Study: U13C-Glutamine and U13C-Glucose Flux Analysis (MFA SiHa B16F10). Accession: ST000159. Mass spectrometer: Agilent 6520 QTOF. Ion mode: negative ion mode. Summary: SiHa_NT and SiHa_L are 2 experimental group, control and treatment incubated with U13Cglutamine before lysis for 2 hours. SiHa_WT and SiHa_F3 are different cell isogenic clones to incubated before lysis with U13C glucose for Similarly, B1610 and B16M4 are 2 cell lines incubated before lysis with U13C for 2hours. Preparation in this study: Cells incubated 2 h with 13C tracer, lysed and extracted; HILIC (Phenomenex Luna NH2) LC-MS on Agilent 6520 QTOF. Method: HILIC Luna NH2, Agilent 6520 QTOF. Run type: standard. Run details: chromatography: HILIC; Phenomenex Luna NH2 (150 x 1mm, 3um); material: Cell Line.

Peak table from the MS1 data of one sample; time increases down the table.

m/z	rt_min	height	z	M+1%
212.079	34.48	9.1e2	-	-
277.118	34.51	8.9e2	-	-
398.859	34.51	8.0e2	-	-
176.930	34.51	7.2e2	-	-
291.104	34.55	1.1e3	-	-
176.980	34.55	7.8e2	-	-
274.051	34.58	8.4e2	-	-
393.293	34.58	7.3e2	-	-
356.992	34.63	1.0e3	-	-
442.136	34.63	9.4e2	-	-
272.104	34.63	8.4e2	-	-
261.131	34.65	7.3e2	-	-
171.140	34.66	9.4e2	-	-
345.098	34.66	7.7e2	-	-
332.272	34.68	1.2e3	-	-
312.906	34.68	9.1e2	-	-
414.874	34.68	8.3e2	-	-
412.826	34.68	7.1e2	-	-
329.095	34.69	7.6e2	-	-
176.982	34.74	7.9e2	-	-
202.056	34.76	8.1e2	-	-
312.903	34.76	7.5e2	-	-
253.018	34.78	1.6e3	-	-
291.099	34.78	9.3e2	-	-
393.291	34.78	8.2e2	-	-
329.090	34.78	7.0e2	-	-
1176.231	34.79	1.5e3	-	-
234.923	34.81	1.1e3	-	-
194.935	34.84	1.5e3	-	-
209.067	34.84	8.9e2	-	-
412.821	34.84	7.4e2	-	-
